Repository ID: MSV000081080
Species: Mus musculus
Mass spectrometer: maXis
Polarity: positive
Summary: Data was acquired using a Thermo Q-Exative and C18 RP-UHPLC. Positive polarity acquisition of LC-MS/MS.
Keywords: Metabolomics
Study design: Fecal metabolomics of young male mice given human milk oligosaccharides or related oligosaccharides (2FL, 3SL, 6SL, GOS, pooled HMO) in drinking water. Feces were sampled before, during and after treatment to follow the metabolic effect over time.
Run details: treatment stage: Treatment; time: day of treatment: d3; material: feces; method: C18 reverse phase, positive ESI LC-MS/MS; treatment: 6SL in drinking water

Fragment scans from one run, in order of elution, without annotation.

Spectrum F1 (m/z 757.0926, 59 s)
136.0771 18
137.0771 8
138.0515 11
166.0502 7
168.0620 9
175.0372 10
204.0924 7
239.0530 8
288.9226 7
361.1655 7
384.1149 12
415.2922 8
418.2142 8
524.4613 7
577.5782 7
644.0087 100
644.0709 9
645.0146 36

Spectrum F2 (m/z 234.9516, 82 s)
105.9611 9
107.0835 11
113.0372 9
120.0831 9
123.0835 9
132.1001 9
133.0534 15
150.0211 9
168.9252 14
178.0485 14
181.0611 12
186.9368 16
190.0783 9
191.9411 9
198.9290 18
206.0359 9
216.9397 11
234.9490 100

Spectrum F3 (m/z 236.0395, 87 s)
85.0329 14
110.0612 15
134.0591 16
144.0422 42
146.0613 24
161.0469 26
162.0539 100
164.0710 22
178.0480 21
184.0065 14
198.9320 30
200.0082 14
202.0187 30
206.0086 14
208.0257 14
218.0117 37
218.9377 15
220.0287 17

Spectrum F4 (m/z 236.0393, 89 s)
105.0688 13
117.0522 13
134.0589 12
144.0442 32
146.0602 23
147.0443 16
161.0471 17
162.0546 100
163.0573 15
164.0703 19
174.0226 11
185.0039 14
192.0075 11
200.0009 35
202.0177 14
206.0133 16
218.0105 28
224.0230 12

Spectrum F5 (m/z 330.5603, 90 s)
144.0427 12
162.0555 100
163.0576 14
200.0024 11
202.0175 13
206.0116 5
208.0595 21
218.0116 5
220.0272 12
236.0240 8
238.0383 18
246.0064 21
254.0343 8
256.0510 8
264.0172 27
265.0208 8
282.0275 33
300.0375 6

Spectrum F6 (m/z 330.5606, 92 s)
134.0599 5
144.0437 7
162.0551 100
163.0581 11
184.0059 4
200.0019 5
202.0173 11
206.0128 6
208.0611 10
220.0282 9
224.0224 6
236.0228 6
238.0390 13
246.0071 16
254.0329 6
256.0500 6
264.0176 23
282.0284 23

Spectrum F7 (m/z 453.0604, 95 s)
162.0560 21
184.0098 11
202.0199 14
210.0448 12
218.0148 8
220.0298 16
230.0419 9
234.0063 8
236.0253 7
238.0405 15
246.0081 49
256.0498 11
264.0179 52
273.0220 18
282.0284 100
283.0295 11
300.0423 9
453.0624 7

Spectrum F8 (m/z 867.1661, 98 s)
246.0073 3
264.0177 5
282.0279 6
453.0595 100
454.0627 25
455.0654 5
471.0699 29
472.0740 9
473.0739 3

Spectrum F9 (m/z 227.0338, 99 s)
116.0499 26
117.0542 8
134.0586 19
144.0438 48
145.0476 10
148.0370 11
162.0538 100
174.0222 24
190.0186 10
192.0328 8
200.0045 11
202.0176 23
206.0115 16
208.0274 11
210.0423 10
218.0103 9
220.0278 23
224.0234 12

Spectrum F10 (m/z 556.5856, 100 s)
146.0584 16
162.0547 100
163.0580 18
190.0486 21
208.0642 32
241.0225 16
264.0204 66
273.0206 87
282.0297 38
337.0409 19
349.0047 19
359.0395 23
378.0959 17
453.0602 22
459.0381 17
471.1185 15
497.1202 17
509.0129 28

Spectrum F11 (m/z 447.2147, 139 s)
86.0963 8
97.0681 6
119.0476 9
145.0283 34
146.0338 12
149.0172 8
175.0379 8
176.0414 6
177.0556 100
178.0601 15
189.0856 7
235.0314 6
283.1065 7
291.0771 6
312.0957 8
355.1462 8
430.1861 6
445.2440 7

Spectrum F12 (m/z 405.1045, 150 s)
119.0532 14
120.0792 31
146.0624 20
160.0774 15
183.0756 15
196.0988 18
197.0813 14
214.0477 100
215.0493 21
230.0137 20
238.0126 15
248.0221 34
253.1067 16
293.0735 16
300.0848 14
316.1162 14
341.0914 19
361.9984 16

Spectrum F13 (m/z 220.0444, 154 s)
104.0463 16
107.0476 11
117.0571 11
118.0638 13
120.0456 13
128.0481 92
129.0529 25
130.0639 12
132.0429 18
146.0600 100
147.0623 20
156.0123 13
174.0219 12
184.0066 62
185.0101 12
186.0255 12
200.0022 18
202.0168 58

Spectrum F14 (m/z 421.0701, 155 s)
146.0595 13
156.0683 13
184.0054 16
186.0219 20
202.0219 17
204.0302 13
221.0296 12
222.0412 12
230.0132 100
231.0132 11
236.0242 13
240.0534 21
248.0219 83
248.0643 12
249.0255 14
266.0314 93
267.0337 13
421.0721 20

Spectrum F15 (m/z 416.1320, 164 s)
83.0701 8
95.0604 9
110.0732 9
129.1046 8
139.0530 10
148.1172 9
173.1316 8
235.0797 7
237.0931 8
258.1483 7
265.1031 8
276.1956 8
291.0894 9
325.0980 8
353.2113 10
368.2145 13
414.2193 14
416.1316 100

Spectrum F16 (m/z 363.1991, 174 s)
96.0835 18
110.0659 29
120.0807 18
128.0695 17
146.0601 19
155.1161 17
163.0388 19
168.0791 18
170.0900 25
189.0645 18
202.1038 22
208.0755 20
211.1397 24
243.1386 18
301.2129 37
317.2013 21
361.1035 17
363.1999 100

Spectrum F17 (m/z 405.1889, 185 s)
85.0861 25
95.0612 31
117.0665 32
130.0880 25
148.1085 25
169.0643 29
173.1251 27
201.0937 25
203.0683 26
215.1021 29
223.1038 32
263.1379 32
269.0703 36
271.0836 26
319.0889 33
387.1797 50
403.1877 26
405.1855 100

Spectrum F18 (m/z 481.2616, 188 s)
86.0958 7
91.0534 8
95.0593 9
143.1168 8
145.0274 7
156.0783 13
159.0916 10
177.0560 17
189.1286 7
195.0616 8
219.1422 8
233.0866 8
251.1351 7
280.1354 9
305.1321 10
338.1206 9
401.0713 8
481.2612 100

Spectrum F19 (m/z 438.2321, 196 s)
110.0724 20
119.0484 14
132.0681 19
145.0456 13
147.0436 100
148.0475 17
201.0540 34
203.1178 17
204.1015 84
205.1047 15
206.1195 16
256.0589 21
275.1743 18
291.0666 14
292.2014 38
298.1032 16
323.0903 27
422.1587 14

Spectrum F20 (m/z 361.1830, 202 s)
95.0852 4
133.0281 3
136.9194 4
137.0583 7
142.0296 3
148.0492 3
193.0567 4
207.0373 4
211.0705 4
213.0449 4
224.0817 3
229.1644 6
231.1238 5
285.1103 3
289.1621 100
290.1644 14
315.1726 5
361.1820 59

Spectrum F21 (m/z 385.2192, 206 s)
108.0451 21
116.0702 40
120.0798 18
161.0598 28
162.0224 20
180.1015 43
213.1263 17
228.0481 18
247.0457 18
257.0529 18
265.0917 17
271.1190 21
295.1659 18
301.1658 18
372.1953 24
383.2026 32
383.2422 26
385.2185 100

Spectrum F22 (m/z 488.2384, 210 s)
102.0546 4
108.0440 6
109.0501 3
120.0443 4
120.0793 5
122.0592 20
126.0531 7
138.0555 21
139.0598 4
148.0402 4
166.0502 100
167.0528 6
170.1194 5
210.0773 3
295.1641 12
341.1715 4
488.2381 15

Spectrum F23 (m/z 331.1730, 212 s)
107.0497 3
243.0815 4
247.0764 4
259.1515 100
260.1539 8
331.1726 51

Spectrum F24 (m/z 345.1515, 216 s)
107.0485 7
145.1018 10
149.1095 6
157.0982 8
161.0638 7
161.1001 6
166.0876 8
174.0384 21
184.1018 8
202.0351 8
215.1269 11
220.0437 11
262.1459 7
266.1295 8
273.1309 100
274.1345 21
287.1480 11
345.1519 68

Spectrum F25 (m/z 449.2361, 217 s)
95.0496 5
144.1012 4
180.0989 5
211.0655 4
222.1431 4
246.1238 4
291.1353 5
319.1748 4
327.1187 16
329.1139 4
366.1088 5
377.2137 100
377.2736 5
378.2176 26
378.2843 5
379.2162 5
407.1696 4
449.2358 72

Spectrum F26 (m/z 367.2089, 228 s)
105.0668 41
117.0705 24
145.0999 30
147.1134 24
148.1109 25
154.0755 29
161.1336 28
162.0172 39
185.1297 25
189.0909 27
203.1067 24
207.1152 31
211.1220 46
245.0593 24
278.1770 26
290.0625 31
321.0809 34
367.2074 100

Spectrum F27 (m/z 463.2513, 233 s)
104.0506 7
150.0585 4
156.0766 4
333.1834 3
391.2300 100
392.2347 19
393.2377 5
461.2996 21
463.2502 94

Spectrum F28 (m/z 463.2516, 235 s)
95.0825 4
104.0546 4
110.0711 10
120.0805 3
125.0958 4
133.0304 8
145.1023 4
150.0585 8
156.0759 4
179.1190 4
192.1030 5
291.1396 3
333.1897 3
391.2299 100
392.2325 18
461.2475 4
461.2978 8
463.2496 92

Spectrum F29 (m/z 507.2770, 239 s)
120.0631 3
120.0790 4
145.0724 4
168.1021 5
202.1077 4
203.1063 3
204.0876 4
251.1397 4
274.1470 4
293.1847 4
333.0686 3
351.1837 3
435.2564 88
436.2611 13
437.2627 4
499.2596 4
505.3111 5
507.2773 100

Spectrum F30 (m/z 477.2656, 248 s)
180.1024 3
229.0733 5
247.0846 5
351.1827 8
352.1935 3
369.1953 5
370.1907 3
405.2456 94
406.2495 23
407.2529 6
433.1543 4
452.1663 3
475.2605 3
477.2657 100

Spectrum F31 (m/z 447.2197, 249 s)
84.0823 7
110.0675 5
116.0713 10
136.0611 7
147.1200 5
223.0715 5
229.0708 5
253.1940 5
274.1094 9
317.1900 11
324.1423 6
375.1984 100
376.2016 26
377.2013 6
389.2166 8
429.3037 6
445.2576 7
447.2185 77

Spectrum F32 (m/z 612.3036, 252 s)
120.0787 6
202.0844 6
209.1120 6
210.0758 23
263.1364 8
311.1756 6
323.1609 10
324.1600 5
351.1559 6
365.1473 27
366.1563 15
367.1690 6
446.2497 6
490.2282 14
491.2373 8
492.2405 6
569.3145 6
612.3017 100

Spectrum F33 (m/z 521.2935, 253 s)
86.0958 3
91.0557 3
107.0835 3
120.0424 3
129.1027 3
130.0892 3
135.0757 3
173.0970 3
243.0882 8
253.1584 3
361.2088 3
378.1522 12
391.2263 3
449.2717 70
450.2740 20
451.2734 7
519.2880 7
521.2922 100

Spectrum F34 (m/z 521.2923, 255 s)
82.0657 3
104.1113 3
111.0823 3
137.0583 3
153.0877 3
242.0779 3
243.0851 5
307.2313 3
315.1461 4
391.2284 4
449.2711 88
450.2753 23
451.2769 3
463.2957 3
518.3050 3
519.2855 8
519.3226 4
521.2932 100

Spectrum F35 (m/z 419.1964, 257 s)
115.0079 13
173.0498 21
191.0589 42
209.0706 25
229.0767 12
231.0916 28
247.0840 16
249.1026 41
273.1690 51
289.1309 38
295.1430 15
307.1418 45
345.1882 66
346.1944 16
347.1739 100
348.1735 19
417.2043 31
419.1959 54

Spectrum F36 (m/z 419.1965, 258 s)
110.0720 23
115.0051 26
173.0511 51
191.0568 49
205.0810 33
209.0713 33
231.0913 40
245.1104 24
263.1182 27
273.1675 67
289.1312 41
307.1434 64
345.1862 100
346.1880 40
347.1725 80
417.2106 62
417.2538 23
419.1992 67

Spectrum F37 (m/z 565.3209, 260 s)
177.0544 9
213.1600 12
251.1227 10
259.1659 16
267.1707 8
337.1075 9
393.2080 9
411.2220 18
429.2331 12
447.2428 12
470.2912 14
493.2963 50
494.3036 16
495.3110 7
527.2042 8
549.3376 10
563.3525 33
565.3207 100

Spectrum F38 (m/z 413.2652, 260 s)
83.0495 57
121.1008 47
125.0998 57
145.1047 69
173.1310 59
203.1066 88
235.1364 58
239.1516 60
255.1694 50
269.0499 50
317.2170 92
322.2367 48
341.2525 49
359.2710 57
394.2232 69
395.2906 60
411.2371 100
411.2730 82

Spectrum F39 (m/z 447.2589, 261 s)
375.2353 100
376.2394 30
377.2427 4
445.2561 4
447.2570 87

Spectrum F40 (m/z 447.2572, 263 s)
351.1844 4
375.2354 100
376.2392 19
377.2401 3
445.2560 5
447.2568 91

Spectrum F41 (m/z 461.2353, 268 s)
135.1132 6
145.0279 4
177.0562 7
183.1121 4
185.1344 4
225.1151 4
229.0778 5
243.1106 4
331.1730 5
331.2105 20
332.2131 11
389.2146 100
390.2179 22
391.2196 5
403.2296 13
404.2276 7
459.2860 8
461.2350 75

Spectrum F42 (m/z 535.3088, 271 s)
137.0565 3
142.9382 39
144.9336 3
350.2325 2
355.2631 6
371.2581 2
411.2447 3
413.2636 5
417.2354 3
427.2100 2
435.2514 3
463.2877 52
464.2877 11
465.2923 5
477.3034 4
533.2164 4
533.3014 2
535.3076 100

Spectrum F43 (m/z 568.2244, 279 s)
355.2617 13
393.2089 25
394.2110 8
411.2206 66
412.2246 18
429.2313 63
430.2351 16
447.2406 54
448.2454 17
465.2518 18
491.1774 15
509.1875 32
510.1894 10
527.1980 100
528.1998 34
529.1981 7
545.2074 39
546.2074 14

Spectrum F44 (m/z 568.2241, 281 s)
355.2622 11
393.2100 30
394.2139 9
411.2206 87
412.2249 18
429.2307 78
430.2340 19
447.2401 60
448.2457 13
465.2527 15
491.1771 20
509.1876 43
510.1910 14
527.1973 100
528.2002 34
529.2009 12
545.2069 52
546.2114 12

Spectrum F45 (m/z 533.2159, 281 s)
109.1009 4
135.0802 4
142.9389 100
144.9351 7
160.9471 4
225.1681 3
245.1543 3
341.2484 6
355.2624 4
413.2626 12
414.2701 5
416.3189 4
417.2377 6
431.2813 3
435.2452 6
447.2388 4
531.3488 8
533.2132 26

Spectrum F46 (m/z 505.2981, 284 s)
355.2621 13
356.2659 4
375.2333 3
411.2440 3
433.2774 99
434.2810 16
435.2798 5
503.3011 4
505.2983 100

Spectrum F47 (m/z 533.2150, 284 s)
142.9384 100
145.1015 5
160.9516 5
169.1033 5
206.1195 6
228.1573 6
355.2583 10
378.1529 9
413.2656 11
418.2488 6
483.2626 6
515.3339 5
530.3126 5
530.3481 6
531.3325 23
531.3458 15
531.3592 32
533.2114 14

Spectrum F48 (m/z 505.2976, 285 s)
107.0843 3
127.1155 2
159.1134 2
163.1111 2
173.1317 3
243.0999 3
247.1716 3
299.1143 3
355.2607 9
356.2701 2
373.2719 2
375.2339 4
433.2782 70
434.2820 18
447.2923 6
503.2943 3
503.3289 5
505.2974 100

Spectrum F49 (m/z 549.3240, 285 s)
147.0407 2
151.1076 2
355.2588 3
413.2599 2
419.2556 3
431.2654 2
447.2402 2
477.3025 64
478.3083 12
479.3102 4
480.2997 2
511.2253 3
546.3334 3
547.3587 15
549.3241 100

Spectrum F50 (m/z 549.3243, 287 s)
125.0609 2
131.0857 2
147.1167 1
166.0867 2
177.0542 3
355.2652 2
477.3034 48
478.3060 11
479.3113 4
531.3497 2
533.3414 2
546.3445 2
547.3566 13
549.3245 100

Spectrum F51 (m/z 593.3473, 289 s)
126.0946 3
142.9405 7
151.1115 3
299.1352 5
301.1076 3
343.1657 7
344.1725 7
345.1785 4
355.2640 4
465.2184 4
466.2335 9
467.2393 4
521.3284 40
522.3336 10
523.3368 3
591.3133 8
591.3778 3
593.3495 100

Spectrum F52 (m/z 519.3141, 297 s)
447.2919 83
448.2967 17
449.2964 5
517.3411 4
519.3129 100

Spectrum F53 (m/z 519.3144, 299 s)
447.2928 74
448.2957 17
449.2972 3
519.3138 100

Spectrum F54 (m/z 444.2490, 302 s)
120.0808 5
122.0600 16
124.0754 27
125.0955 4
131.0888 3
138.0912 100
139.0949 6
140.1063 21
160.0432 3
207.1491 22
233.1614 4
235.1435 6
251.1749 43
252.1769 8
253.1909 7
279.1704 7
280.1715 3
444.2497 9

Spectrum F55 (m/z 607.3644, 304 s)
166.0833 2
217.1390 3
289.1512 2
295.1564 3
345.1693 2
353.2245 2
355.2633 3
413.2648 13
414.2657 3
453.2748 2
466.2234 2
471.2739 2
535.3447 47
536.3517 8
537.3512 3
585.2413 2
605.3241 4
607.3654 100

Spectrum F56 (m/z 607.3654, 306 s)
116.0720 2
136.9262 2
148.0776 3
271.1427 5
273.1234 2
289.1562 6
290.1570 2
293.1878 3
413.2651 8
431.2763 2
432.2787 2
488.2659 3
535.3464 30
536.3480 8
537.3459 2
567.2284 3
605.3852 3
607.3647 100

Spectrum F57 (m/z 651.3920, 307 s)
282.1539 2
310.2010 2
335.1865 2
395.2241 2
478.3225 3
487.2738 7
488.2809 4
494.1846 3
567.2300 4
568.2214 3
579.2123 3
579.3693 19
579.4382 2
580.3765 7
581.3746 4
585.2382 4
586.2369 2
651.3914 100

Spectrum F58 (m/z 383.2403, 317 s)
93.0678 8
95.0848 8
117.0702 6
123.1143 8
135.0770 6
145.0990 10
149.0987 7
151.0721 8
163.0754 14
165.0910 8
275.2007 7
301.2131 11
346.2711 14
350.3070 12
363.2973 9
367.3337 6
381.3139 6
383.2388 100

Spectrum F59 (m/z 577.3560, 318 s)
142.9393 3
176.1065 2
263.1392 2
289.1896 4
317.1837 2
505.3344 52
506.3375 15
507.3406 2
577.3557 100

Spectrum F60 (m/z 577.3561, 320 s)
142.9386 2
505.3349 51
506.3383 12
507.3377 3
577.3559 100
